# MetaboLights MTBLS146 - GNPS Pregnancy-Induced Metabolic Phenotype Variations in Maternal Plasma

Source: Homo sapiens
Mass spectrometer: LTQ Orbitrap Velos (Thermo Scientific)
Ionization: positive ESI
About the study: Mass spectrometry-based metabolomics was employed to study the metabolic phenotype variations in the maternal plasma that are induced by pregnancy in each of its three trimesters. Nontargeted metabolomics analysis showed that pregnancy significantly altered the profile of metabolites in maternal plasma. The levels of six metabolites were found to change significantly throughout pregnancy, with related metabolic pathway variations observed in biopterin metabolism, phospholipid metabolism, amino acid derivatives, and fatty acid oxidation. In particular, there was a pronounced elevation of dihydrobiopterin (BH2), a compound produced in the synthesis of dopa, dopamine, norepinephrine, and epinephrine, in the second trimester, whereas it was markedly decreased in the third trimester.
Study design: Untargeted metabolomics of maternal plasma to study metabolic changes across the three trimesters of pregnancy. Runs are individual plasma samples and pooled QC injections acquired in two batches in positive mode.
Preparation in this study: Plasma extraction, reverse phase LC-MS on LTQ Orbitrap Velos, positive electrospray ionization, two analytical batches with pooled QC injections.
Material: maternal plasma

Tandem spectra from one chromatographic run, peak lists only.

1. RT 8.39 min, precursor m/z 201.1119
101.096: 4
111.097: 29
129.068: 92
147.074: 6
155.035: 9
157.008: 3
165.146: 3
169.031: 6
171.012: 6
173.077: 3
183.109: 100

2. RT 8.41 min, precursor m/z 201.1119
101.081: 5
111.084: 29
129.053: 98
147.052: 7
153.017: 2
155.022: 9
157.029: 4
165.101: 3
169.001: 7
170.974: 6
173.142: 3
183.073: 100

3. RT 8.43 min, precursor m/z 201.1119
111.124: 28
129.090: 100
147.133: 8
155.056: 11
157.073: 4
165.094: 3
169.052: 6
171.031: 7
173.091: 4
183.119: 99

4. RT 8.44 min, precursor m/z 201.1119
101.078: 3
111.076: 27
129.060: 88
147.023: 6
153.098: 2
155.050: 10
157.019: 4
165.101: 2
168.974: 5
171.005: 7
173.059: 3
183.129: 100

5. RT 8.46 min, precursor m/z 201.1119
111.103: 28
129.092: 92
147.113: 7
155.045: 12
157.046: 5
165.137: 2
169.055: 7
171.004: 8
173.119: 3
183.131: 100
186.186: 2

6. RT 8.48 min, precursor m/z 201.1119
101.085: 4
111.094: 29
129.083: 100
147.015: 7
153.121: 2
155.024: 14
157.014: 5
165.121: 2
169.027: 7
171.030: 10
173.093: 4
183.098: 100

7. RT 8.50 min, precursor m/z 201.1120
101.094: 4
111.069: 26
129.068: 97
147.100: 8
154.996: 14
157.004: 5
169.012: 5
170.963: 10
173.103: 4
183.041: 100

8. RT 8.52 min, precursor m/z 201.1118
101.078: 4
111.075: 25
129.065: 93
137.176: 2
147.078: 7
153.075: 2
155.035: 12
157.072: 4
165.135: 3
168.993: 5
170.975: 9
173.126: 3
183.093: 100

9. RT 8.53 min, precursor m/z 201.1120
101.106: 4
111.124: 28
129.068: 93
137.119: 2
147.084: 6
155.053: 13
157.021: 6
169.036: 7
171.003: 10
173.061: 4
183.106: 100

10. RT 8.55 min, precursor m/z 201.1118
101.117: 4
111.104: 26
129.098: 91
147.099: 8
155.013: 13
157.008: 7
165.201: 2
169.079: 6
171.014: 10
173.061: 3
183.093: 100

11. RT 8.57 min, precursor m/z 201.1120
101.091: 4
111.096: 26
129.053: 91
137.175: 2
147.078: 8
155.019: 13
157.005: 7
165.150: 2
169.046: 6
171.001: 9
173.076: 2
183.094: 100

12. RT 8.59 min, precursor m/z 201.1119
101.114: 4
111.104: 25
129.082: 95
145.106: 2
153.159: 2
155.070: 13
157.029: 7
165.125: 3
169.030: 6
170.969: 9
173.089: 4
183.101: 100

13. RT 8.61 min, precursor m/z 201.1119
101.089: 5
111.108: 30
129.078: 89
147.091: 7
153.148: 2
155.063: 13
157.024: 8
165.090: 3
169.094: 8
171.005: 10
173.074: 3
183.086: 100

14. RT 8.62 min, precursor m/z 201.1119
101.044: 4
111.060: 27
129.053: 91
147.046: 7
155.030: 13
156.983: 7
169.006: 7
171.020: 9
173.007: 4
183.084: 100
186.135: 3

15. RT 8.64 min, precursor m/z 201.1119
101.138: 4
111.071: 26
129.045: 90
147.059: 6
155.072: 9
156.948: 4
165.033: 2
169.001: 7
170.965: 7
173.043: 4
183.059: 100

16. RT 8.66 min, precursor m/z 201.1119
111.085: 27
129.057: 90
147.088: 7
155.027: 8
157.041: 4
168.993: 6
171.004: 6
173.024: 4
183.099: 100

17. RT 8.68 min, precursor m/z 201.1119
101.084: 4
111.110: 30
129.102: 96
147.092: 6
153.049: 2
155.005: 8
157.062: 3
165.088: 2
169.097: 5
171.028: 6
173.039: 3
183.077: 100

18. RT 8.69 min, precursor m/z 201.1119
101.127: 4
111.100: 29
129.060: 93
147.094: 7
153.043: 2
155.023: 8
157.021: 3
165.120: 2
169.037: 5
170.970: 5
173.196: 3
183.081: 100

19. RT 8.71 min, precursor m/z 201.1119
101.083: 4
111.100: 26
129.077: 95
147.049: 8
155.026: 6
156.994: 3
165.071: 3
169.029: 7
171.005: 4
173.096: 3
183.070: 100

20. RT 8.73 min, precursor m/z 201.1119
101.115: 4
111.080: 27
129.087: 92
147.055: 7
155.064: 5
156.993: 3
165.116: 2
169.091: 6
171.056: 4
173.063: 3
183.104: 100
184.088: 4

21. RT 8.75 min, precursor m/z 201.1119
101.102: 4
111.060: 25
129.049: 94
147.074: 6
155.005: 6
157.021: 4
169.011: 6
171.011: 5
173.084: 5
183.050: 100
184.060: 7
186.145: 2

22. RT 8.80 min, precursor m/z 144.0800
73.970: 5
84.099: 32
85.122: 3
99.113: 9
100.053: 8
101.082: 8
102.071: 6
109.091: 2
111.144: 8
113.108: 8
114.002: 3
116.128: 35
117.053: 100
127.085: 35
128.131: 7

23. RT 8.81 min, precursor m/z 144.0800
58.064: 4
70.079: 5
85.092: 4
100.013: 8
100.971: 18
102.090: 16
103.021: 4
111.125: 5
112.008: 70
114.880: 15
116.156: 19
117.122: 100
126.110: 45
127.107: 53
135.072: 3
140.093: 10

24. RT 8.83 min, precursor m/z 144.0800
99.090: 49
100.017: 19
100.942: 58
112.149: 46
127.106: 100

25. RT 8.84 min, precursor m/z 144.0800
56.079: 4
99.061: 10
100.120: 4
101.095: 10
112.120: 20
113.016: 11
115.145: 7
117.153: 100
117.887: 9
127.147: 72
128.099: 5

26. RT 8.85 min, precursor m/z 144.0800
84.090: 10
88.088: 8
98.058: 27
99.081: 18
100.008: 3
112.119: 20
115.117: 12
116.086: 12
117.110: 100
118.092: 8
124.924: 7
126.130: 53

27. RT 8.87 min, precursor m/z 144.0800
81.021: 4
84.040: 5
98.122: 42
99.013: 7
100.002: 5
101.072: 11
102.040: 5
111.046: 4
112.071: 35
113.132: 5
116.140: 15
117.112: 83
118.082: 15
126.089: 7
127.100: 100

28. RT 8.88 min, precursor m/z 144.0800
98.136: 23
99.125: 26
100.972: 13
106.844: 12
111.971: 15
115.062: 9
116.141: 15
126.041: 25
127.095: 100

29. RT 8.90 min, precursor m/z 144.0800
60.090: 3
74.017: 6
84.972: 11
88.025: 3
97.016: 4
98.109: 37
100.138: 11
101.093: 22
102.103: 14
111.137: 9
112.124: 53
113.079: 10
117.141: 27
126.060: 34
127.103: 100
128.973: 2

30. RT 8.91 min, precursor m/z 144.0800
69.085: 3
83.067: 3
89.113: 3
97.074: 3
99.119: 25
101.055: 17
101.993: 6
112.100: 44
113.089: 2
115.002: 14
116.115: 6
117.147: 21
126.126: 29
127.067: 100
128.027: 7

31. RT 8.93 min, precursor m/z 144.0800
85.073: 4
100.038: 4
101.018: 25
103.073: 4
111.114: 3
112.074: 83
114.039: 5
115.018: 4
117.141: 23
127.083: 100
128.117: 3
129.080: 3
130.117: 3

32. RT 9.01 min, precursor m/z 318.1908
139.145: 100
144.178: 21
171.139: 2
175.094: 3
259.182: 36
271.092: 13
272.093: 7
273.259: 2
299.140: 6
300.246: 6

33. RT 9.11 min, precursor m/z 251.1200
190.992: 5
193.153: 3
194.214: 2
205.030: 10
206.186: 3
206.991: 7
208.251: 2
209.093: 4
215.253: 4
219.003: 20
223.016: 100
233.215: 18
236.964: 3

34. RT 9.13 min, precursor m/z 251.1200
190.956: 6
193.153: 4
194.232: 2
204.975: 11
206.098: 3
206.997: 7
209.025: 4
218.979: 21
223.024: 100
233.146: 18
237.072: 2

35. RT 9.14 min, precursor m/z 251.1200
191.055: 5
193.172: 3
205.064: 11
206.206: 2
207.044: 6
209.090: 3
219.031: 19
223.048: 100
233.144: 13
237.065: 2

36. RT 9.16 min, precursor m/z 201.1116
101.125: 4
111.104: 28
129.064: 88
147.175: 5
155.128: 4
157.082: 3
169.027: 6
170.968: 3
173.179: 7
183.058: 100
183.928: 2
186.124: 3

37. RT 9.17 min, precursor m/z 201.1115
101.092: 4
111.062: 26
129.091: 85
147.021: 8
154.982: 4
157.117: 3
165.181: 3
169.012: 7
171.066: 3
173.030: 5
183.101: 100
186.134: 4

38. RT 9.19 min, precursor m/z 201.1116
111.087: 25
129.117: 89
145.183: 2
147.132: 6
155.100: 4
157.078: 3
165.187: 3
169.055: 6
171.077: 2
173.070: 6
183.135: 100
186.023: 3

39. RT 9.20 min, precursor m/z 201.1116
101.059: 3
111.094: 25
129.032: 89
147.044: 5
155.069: 4
157.077: 3
165.086: 2
169.015: 6
171.001: 4
173.068: 4
183.083: 100
186.162: 2

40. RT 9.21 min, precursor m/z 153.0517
81.093: 5
93.090: 11
111.134: 19
117.115: 2
121.066: 100
123.093: 2
125.092: 71
126.164: 3
135.107: 89
136.124: 10
139.111: 6
